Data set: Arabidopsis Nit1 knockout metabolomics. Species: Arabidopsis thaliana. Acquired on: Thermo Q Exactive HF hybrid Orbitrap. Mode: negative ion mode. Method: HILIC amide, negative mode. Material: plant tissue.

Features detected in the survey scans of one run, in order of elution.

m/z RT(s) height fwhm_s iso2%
72.9918 82 1.7e6 2 -
286.0722 82 1.7e6 2 -
365.0546 82 1.7e6 2 -
129.0182 82 1.6e6 2 -
185.0271 82 1.6e6 2 -
147.0475 82 1.6e6 2 -
91.0026 82 1.5e6 3 -
392.0739 82 1.5e6 1 -
216.0662 82 1.4e6 2 -
200.0712 82 1.4e6 2 -
186.0553 82 1.3e6 2 -
87.0075 82 1.1e6 2 -
237.9938 82 1.1e6 2 -
204.0661 82 1.1e6 2 -
170.0199 82 9.9e5 2 -
111.0076 82 8.5e5 2 -
145.0132 82 8.2e5 3 -
174.0162 82 8.1e5 3 -
71.0125 82 8.0e5 2 -
139.0027 82 7.8e5 2 -
449.1352 82 7.8e5 1 -
325.0788 82 7.8e5 2 -
142.0651 82 7.4e5 2 -
260.0929 82 7.3e5 2 -
87.5217 82 6.9e5 1 -
329.0782 82 6.7e5 2 -
127.0026 82 6.3e5 2 -
320.0777 82 5.9e5 2 -
231.0144 82 5.8e5 1 -
188.0711 82 4.8e5 2 -
112.9868 82 4.6e5 2 -
343.0781 82 4.6e5 2 -
419.1353 82 4.6e5 2 -
328.9920 82 4.3e5 2 -
141.0183 82 4.0e5 2 -
185.0085 82 3.9e5 3 -
76.0203 82 3.7e5 2 -
87.5235 82 3.7e5 1 -
85.0282 82 3.4e5 2 -
203.0192 82 3.3e5 2 -
113.0232 82 3.2e5 3 -
256.0617 82 3.0e5 1 -
174.0554 82 2.7e5 2 -
147.0289 82 2.3e5 2 -
251.0594 82 2.2e5 2 -
131.0339 82 2.2e5 2 -
230.0820 82 2.1e5 2 -
253.0467 82 1.9e5 1 -
389.1248 82 9.6e5 2 -
429.1040 82 8.5e5 2 -
95.0239 82 8.5e5 2 -
146.0601 82 8.0e5 1 -
172.0971 82 6.2e5 2 -
383.0982 82 5.9e5 2 -
418.0759 82 3.8e5 2 -
281.1394 82 3.7e5 2 -
251.0407 82 3.1e5 1 -
447.1412 82 2.3e5 2 -
307.0463 82 1.9e5 2 -
348.1355 82 1.9e5 2 -
349.0566 82 1.8e5 2 -
245.0303 83 2.6e6 2 -
397.0890 83 2.0e6 2 -
403.0440 83 2.0e6 2 29
91.0024 83 1.8e6 10 -
451.0289 83 1.1e6 2 33
281.0071 83 3.3e5 4 -
259.0460 83 2.8e5 2 -
308.0261 83 8.8e5 3 -
132.8668 83 8.1e5 8 -
190.9278 83 4.9e5 30 -
146.9376 83 4.0e5 27 -
749.5354 83 3.2e5 3 -
177.0397 83 1.8e5 2 -
741.4730 84 2.5e6 2 -
743.4879 84 1.2e6 3 -
745.5034 84 5.3e5 3 -
65.6862 84 3.8e5 2 -
654.1690 84 3.5e5 2 -
187.9412 84 2.5e5 14 -
287.0411 84 1.9e5 2 -
418.0995 84 1.1e6 3 3
295.0824 84 6.0e5 3 -
401.1092 84 5.2e5 3 -
355.1038 84 2.8e5 4 -
439.0651 84 2.3e5 3 23
251.0925 84 1.8e5 3 -
129.0182 85 1.9e6 3 -
383.0736 85 6.8e5 3 -
391.0805 85 6.0e5 3 -
101.0232 85 5.5e5 34 -
356.0546 85 3.4e5 3 28
366.0832 85 2.6e5 3 -
352.0862 85 2.0e5 3 -
254.9817 85 2.4e6 7 5
231.0145 85 9.4e5 3 -
203.0193 85 4.9e5 3 -
266.9915 85 2.0e5 3 -
142.9976 86 2.6e6 4 1
173.0084 86 2.3e6 4 -
